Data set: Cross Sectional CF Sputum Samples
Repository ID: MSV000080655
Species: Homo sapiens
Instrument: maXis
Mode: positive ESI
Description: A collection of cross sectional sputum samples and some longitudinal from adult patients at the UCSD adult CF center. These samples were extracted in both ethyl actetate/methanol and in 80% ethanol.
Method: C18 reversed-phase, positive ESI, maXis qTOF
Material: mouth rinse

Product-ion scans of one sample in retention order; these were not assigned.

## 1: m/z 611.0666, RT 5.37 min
Tall, above 50% of base peak: 437.1820. Medium, 10-50%: 122.0402; 164.9010; 195.0623; 197.0459; 217.1774; 242.0959; 245.9002; 255.2625; 264.0689; 323.1663; 347.2136; 384.2355; 403.2797; 425.0275; 437.2704; 438.1913; 438.2645; 514.1251. Short, below 10%: 194.0986; 241.0145; 335.6974; 363.1509; 435.7253; 438.1188; 480.2555; 508.1342; 554.0790.

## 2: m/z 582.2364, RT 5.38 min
Tall, above 50% of base peak: 437.1862. Medium, 10-50%: 124.0607; 129.0533; 133.0641; 135.0486; 169.0012; 191.1214; 231.9741; 240.0247; 267.0983; 272.2697; 272.9295; 302.1686; 302.2931; 304.1035; 308.2466; 323.1627; 334.1984; 394.0985; 438.1923; 440.1810; 579.2577. Short, below 10%: 251.1782; 311.2104; 385.0933; 439.1921; 465.1508; 472.1606.

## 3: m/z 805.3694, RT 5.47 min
Tall, above 50% of base peak: 437.1862. Medium, 10-50%: 184.0485; 438.1901. Short, below 10%: 86.0586; 160.9043; 169.0089; 207.9803; 219.1568; 252.8984; 275.0785; 298.2419; 337.1049; 361.2669; 370.1704; 371.0124; 391.1610; 393.1962; 406.6844; 413.1443; 426.6562; 439.1927; 439.3015; 440.1824; 605.5338; 625.5065; 749.5198; 749.5607; 764.3686.

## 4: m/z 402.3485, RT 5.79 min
Tall, above 50% of base peak: 283.2487. Medium, 10-50%: 133.0363; 284.2503. Short, below 10%: 50.0095; 107.0548; 115.0544; 119.0645; 120.0669; 121.0319; 140.0459; 156.0436; 164.9088; 167.1196; 168.9289; 176.0389; 183.8935; 190.9373; 192.8902; 223.0858; 263.7493; 271.1425; 285.9799; 286.0706; 294.9585; 307.1656; 343.8399; 400.3078; 402.3542.

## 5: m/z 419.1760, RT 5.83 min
Tall, above 50% of base peak: 419.1736. Medium, 10-50%: 133.0322; 198.9766; 221.0336; 321.1259. Short, below 10%: 119.0571; 140.0390; 141.0644; 146.9536; 147.0567; 155.1806; 162.9894; 180.9666; 184.0501; 190.9788; 198.0718; 256.8312; 261.0734; 285.0966; 286.0979; 315.1368; 321.2469; 336.1935; 339.2148; 367.2088; 391.1960; 394.7467; 415.2610.

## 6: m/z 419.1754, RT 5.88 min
Tall, above 50% of base peak: 419.1747. Medium, 10-50%: 285.0924. Short, below 10%: 102.0512; 107.0528; 119.0515; 140.0389; 141.0242; 152.9667; 161.0784; 174.9669; 182.0298; 218.8479; 265.0586; 270.2610; 285.1333; 286.1011; 287.1006; 303.1026; 318.2782; 320.1537; 336.1713; 337.0868; 346.2995; 357.2239; 358.1977; 358.2240; 360.1946; 417.2073.

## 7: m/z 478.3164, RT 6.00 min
Tall, above 50% of base peak: 478.3155. Medium, 10-50%: 434.2485. Short, below 10%: 83.0479; 116.9826; 147.0927; 172.9503; 209.0800; 224.0222; 273.0126; 285.1344; 287.9703; 291.1096; 313.1985; 321.1469; 324.2718; 329.1873; 337.0954; 342.3008; 355.1978; 363.1739; 407.2260; 435.2589; 437.2582; 441.1411; 448.2703; 449.2752; 450.2777; 475.7227.

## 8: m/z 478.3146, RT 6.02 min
Tall, above 50% of base peak: 478.3153. Medium, 10-50%: 126.9822; 434.2480. Short, below 10%: 96.0724; 116.9772; 116.9915; 146.9970; 147.0527; 147.0927; 149.0064; 179.0257; 182.9430; 195.0190; 209.0340; 227.0468; 228.2105; 273.0077; 285.1199; 286.1278; 329.1866; 365.1238; 390.2643; 403.7992; 418.1743; 435.2557; 448.2732; 449.2749; 450.2761.

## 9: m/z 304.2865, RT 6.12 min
Tall, above 50% of base peak: 304.2875. Medium, 10-50%: 80.0113; 91.0163; 92.9944; 121.0670; 178.9369; 191.9774. Short, below 10%: 81.0125; 106.0287; 111.0439; 134.0708; 148.0639; 157.0737; 176.1182; 204.0965; 250.0959.

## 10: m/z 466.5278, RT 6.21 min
Tall, above 50% of base peak: 466.5284. Medium, 10-50%: 133.0534; 223.0328; 335.0335; 447.1565. Short, below 10%: 85.0626; 89.0237; 135.0833; 147.0896; 148.0927; 159.0558; 163.0806; 192.7990; 195.0238; 213.0311; 225.0380; 231.1180; 233.0049; 240.9991; 258.9990; 259.1524; 272.1910; 279.1026; 283.1575; 373.2175; 391.0971; 447.1843; 451.3581.

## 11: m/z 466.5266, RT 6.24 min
Tall, above 50% of base peak: 466.5254. Short, below 10%: 80.0148; 85.0625; 87.0717; 93.0307; 121.0646; 128.0320; 135.0509; 140.0481; 141.0382; 146.9937; 182.1208; 185.1086; 203.9541; 210.1294; 225.1513; 235.0882; 242.2685; 251.0143; 258.9925; 283.1617; 294.2938; 317.0767; 331.0909; 335.1184; 391.1126; 447.1685; 462.0509.

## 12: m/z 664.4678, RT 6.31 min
Tall, above 50% of base peak: 664.4656. Medium, 10-50%: 107.0139; 133.0575; 134.0640; 138.0275; 149.1741; 184.0502; 185.0360; 186.0543; 203.0640; 205.1802; 207.0956; 243.0656; 247.0055; 310.1244; 312.1864; 313.9593; 337.0909; 346.9736; 376.2468; 382.3953; 459.2743; 461.3130; 467.4906; 495.2607; 522.5916; 608.4392; 662.7798.
